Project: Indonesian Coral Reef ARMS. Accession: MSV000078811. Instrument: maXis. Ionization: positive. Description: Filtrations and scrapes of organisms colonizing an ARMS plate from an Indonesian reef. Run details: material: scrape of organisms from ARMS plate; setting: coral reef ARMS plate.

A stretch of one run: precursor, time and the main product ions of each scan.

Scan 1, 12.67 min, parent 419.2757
419.2737 100
417.2954 19
417.2575 23
305.2483 10
293.1370 12
277.1745 15
277.1314 11
269.1189 12
263.1576 12
261.0631 11
247.1708 16
231.0583 10
197.1034 14
193.0421 10
191.0672 14
183.0563 11
176.0426 10
158.9621 11

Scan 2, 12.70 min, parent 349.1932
347.1992 62
347.1542 52
331.1932 72
321.9926 90
302.1888 58
301.1897 65
293.1306 100
291.2356 55
237.1149 46
237.0720 61
223.0836 46
221.1052 48
213.9168 56
207.1277 58
195.9482 49
179.0685 53
153.0951 65
137.0516 70

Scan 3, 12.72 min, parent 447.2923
447.2926 100
445.3609 17
445.2718 24
445.2641 13
429.3385 6
405.1670 6
389.2611 10
331.1871 9
309.1304 6
259.0226 6
245.0763 6
235.1318 10
179.0771 6
178.0983 6
158.9640 9
147.0829 5
111.1296 6
107.9686 13

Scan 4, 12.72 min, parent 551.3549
551.3496 100
549.3819 18
549.3744 19
549.3413 50
549.2902 16
548.3305 17
531.3226 17
510.5582 17
493.5496 35
492.5497 84
464.5334 15
463.2388 15
419.3266 15
290.2354 15
284.2934 16
282.3095 20
181.0830 15
84.0067 16

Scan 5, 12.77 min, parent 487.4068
487.4085 100
485.3902 29
485.3542 44
485.3167 19
485.2734 26
484.9908 18
429.3274 26
421.2154 30
387.3299 17
353.1700 18
319.1913 23
278.1625 17
257.1223 17
255.1601 18
217.1190 19
205.0874 17
137.0963 17
119.0821 26

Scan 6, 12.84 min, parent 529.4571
527.4165 100
527.3264 48
521.2040 50
488.4646 54
486.3599 52
412.2313 47
403.2890 46
397.3040 45
333.2793 49
307.2754 51
285.1505 44
279.1310 50
277.1512 50
261.0598 47
235.1423 55
226.9494 46
182.0989 45
179.0633 45

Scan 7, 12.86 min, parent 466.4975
466.4942 100
464.2992 17
463.3004 23
438.3071 7
405.2801 7
405.1810 7
341.2173 7
324.1815 7
306.1733 7
249.1078 7
228.2354 7
226.9826 6
217.1093 7
215.0211 7
193.0776 6
149.0536 7
124.1231 6
123.1178 6

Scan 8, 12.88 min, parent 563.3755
563.3751 100
561.4466 17
561.3962 16
561.3533 28
560.4242 13
506.5650 10
349.1918 14
323.2271 10
309.1948 9
309.1318 10
296.3298 9
283.3171 10
267.1089 14
226.9479 73
177.0958 12
159.1107 10
158.9615 50
100.8626 11

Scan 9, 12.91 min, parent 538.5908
538.5870 100
536.6841 13
536.6096 89
536.3653 23
535.3557 13
535.2739 17
498.3057 12
481.3166 14
478.5403 17
465.5150 14
421.0390 13
271.3143 20
256.2593 24
239.1421 12
239.1206 13
181.0815 20
177.0873 19
105.0464 13

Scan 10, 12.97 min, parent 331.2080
331.2069 100
329.1906 8
265.1353 7
263.1333 6
256.1195 6
231.1290 7
222.8887 7
207.1059 6
206.1132 6
205.7704 6
201.1035 6
195.0920 6
175.1547 6
175.0335 7
171.1216 6
137.0990 9
119.0850 6
117.0327 7

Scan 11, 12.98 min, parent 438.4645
438.4676 100
436.2557 41
389.1677 28
347.1758 30
322.2444 29
301.3330 37
289.1858 35
279.1476 33
245.0768 32
228.2634 34
228.2333 32
207.1346 32
203.0614 29
186.1852 68
163.0745 28
139.1480 31
123.0808 32
103.0088 28

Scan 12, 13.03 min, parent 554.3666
554.3713 100
552.6013 21
552.3611 43
551.3828 39
551.3453 73
518.2687 20
511.5665 24
500.9175 22
492.5418 23
488.3904 26
429.3747 18
362.9247 29
320.3380 20
307.1501 19
270.3163 26
226.9535 20
216.9221 27
118.0853 21

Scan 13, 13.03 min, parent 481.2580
481.2597 68
479.2883 95
478.2722 100
343.2236 64
273.1206 53
256.2491 52
239.1132 63
235.1273 51
223.1256 49
213.1115 54
203.1769 49
179.1061 54
177.1324 57
158.9648 51
155.1064 49
137.0938 51
135.1178 54
125.1041 49

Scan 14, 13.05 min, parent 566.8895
565.3678 11
564.3776 13
563.3688 20
515.4441 6
507.2798 7
501.3753 8
377.1887 6
363.1306 6
353.1656 6
317.1704 6
315.1638 6
282.3047 9
227.9570 7
226.9504 100
223.0914 8
191.0961 6
158.9623 39
116.0532 6

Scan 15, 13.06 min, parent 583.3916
581.6508 35
581.3463 83
580.6356 60
546.4711 33
543.1309 30
515.3086 33
410.2164 32
379.9190 49
319.2254 30
300.2809 29
296.2900 46
282.3121 40
226.9514 100
216.0693 31
209.1653 31
163.0952 31
155.0703 34
130.0972 31

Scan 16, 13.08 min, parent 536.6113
536.6113 100
534.3711 11
533.6766 12
533.5249 12
533.3262 11
495.2657 18
466.9874 11
352.8771 11
296.1183 12
286.3112 15
282.3238 11
259.1259 12
256.2642 16
243.0963 11
231.0899 12
200.9513 11
158.9656 16
152.0856 14

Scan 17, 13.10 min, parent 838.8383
773.5791 9
625.2825 16
566.8875 18
511.5562 28
510.5611 36
500.8856 9
498.9041 28
431.9078 11
430.9128 100
421.2608 18
363.9302 30
362.9238 62
319.1358 9
296.9394 10
294.9410 20
289.1007 9
226.9489 53
158.9637 15

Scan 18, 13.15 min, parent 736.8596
734.5070 25
733.9490 21
702.8668 39
699.4716 21
634.8809 22
566.8937 23
546.0590 21
522.5939 37
510.5619 21
506.8514 24
498.9019 38
493.1885 21
447.9114 25
431.1961 21
430.9100 100
362.9221 63
226.9485 82
215.1330 21

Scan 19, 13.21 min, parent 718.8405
716.5814 27
716.4348 26
451.1687 22
449.2472 22
367.1495 22
362.9207 24
336.9340 24
326.8793 34
310.9237 25
309.8854 23
306.8955 23
294.9431 29
244.9150 24
242.9242 94
226.9506 100
184.0687 25
157.1008 25
142.1878 22

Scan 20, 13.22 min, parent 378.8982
377.2615 100
377.2290 58
377.2226 31
377.1923 83
376.3207 36
376.2341 39
360.1809 33
313.0875 43
282.1740 31
263.1535 52
263.1190 31
242.9213 42
233.1173 31
219.1271 39
199.9837 37
195.0968 32
158.9610 35
106.9491 47

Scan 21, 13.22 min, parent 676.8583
674.5043 24
673.3779 32
618.4910 22
566.8751 21
496.8079 24
430.9102 25
407.1155 21
406.9469 44
362.9295 49
350.4082 23
347.1743 25
333.2033 26
226.9494 100
200.9460 37
197.0756 24
175.1302 23
158.9617 24
115.0747 20

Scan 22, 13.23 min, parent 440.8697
439.2427 61
438.7603 31
438.3016 44
438.0317 37
418.2529 31
408.2272 46
387.3606 40
307.1036 31
254.1782 32
247.1638 34
240.1550 34
223.2050 34
220.9420 49
219.9727 32
193.0802 32
158.9593 100
139.0765 38
105.9107 31

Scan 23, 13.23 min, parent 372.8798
371.2006 54
342.8956 54
318.1852 50
314.1014 59
307.1559 53
306.8351 53
305.1222 54
289.8642 59
283.2573 57
280.1706 55
271.1758 46
236.9022 55
217.0570 55
201.0370 57
193.0885 55
158.9631 100
133.0821 58
120.0808 58

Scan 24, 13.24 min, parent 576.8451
575.3381 26
478.8294 20
474.4364 19
380.1903 18
366.8736 33
342.8661 28
309.1369 20
305.1674 22
304.8912 44
293.1707 24
288.9216 31
259.0531 21
238.9106 19
226.9465 100
175.0901 21
166.0938 23
164.8648 18
101.0959 19

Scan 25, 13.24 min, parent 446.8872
445.3329 74
445.2663 100
398.2277 74
385.2677 89
322.8638 74
295.1404 74
288.6997 64
276.8589 87
232.9371 59
231.1181 64
216.9749 63
182.0823 59
175.9470 59
158.9592 99
123.1117 59
99.0869 66
93.0865 66
90.9748 78

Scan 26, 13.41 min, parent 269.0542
267.1309 15
228.9682 14
227.9767 18
219.0032 14
195.0161 19
186.0848 14
179.9860 14
177.0050 46
175.0669 15
174.9853 18
163.9339 14
162.9365 14
149.0125 21
131.0012 100
93.9857 16
87.0266 14
58.9560 16
57.9290 15

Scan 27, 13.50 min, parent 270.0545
246.9529 22
212.8966 22
200.9673 24
178.9197 21
177.0875 21
177.0069 36
172.8672 22
149.0117 41
142.9674 29
133.0046 23
130.9990 100
123.0283 20
121.9445 24
120.9991 25
114.9445 22
112.9892 41
98.9743 33
98.0302 22

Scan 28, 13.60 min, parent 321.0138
319.2282 17
319.1859 21
277.1453 18
263.0807 17
259.1345 20
257.0082 17
253.0226 21
247.9762 34
246.9769 62
233.1480 19
228.9668 100
228.2267 24
197.9990 21
188.9852 21
182.9921 21
177.0267 32
175.1120 25
112.9899 19

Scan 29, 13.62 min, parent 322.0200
273.9999 24
247.9825 24
246.9785 38
234.9049 24
228.9643 43
210.9671 23
207.0596 25
204.9346 22
199.0086 22
191.0484 22
174.9857 25
164.9245 27
154.9283 23
149.0098 100
148.9887 23
132.0036 47
131.0020 100
98.9507 23

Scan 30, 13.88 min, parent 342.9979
314.8764 40
250.9483 59
249.1909 46
241.9396 44
215.0866 39
210.9934 37
203.9669 39
194.9249 52
190.9551 53
189.1168 38
178.9707 39
176.9103 44
158.9014 100
158.8523 37
137.0965 37
135.0510 41
134.9724 41
119.0848 44
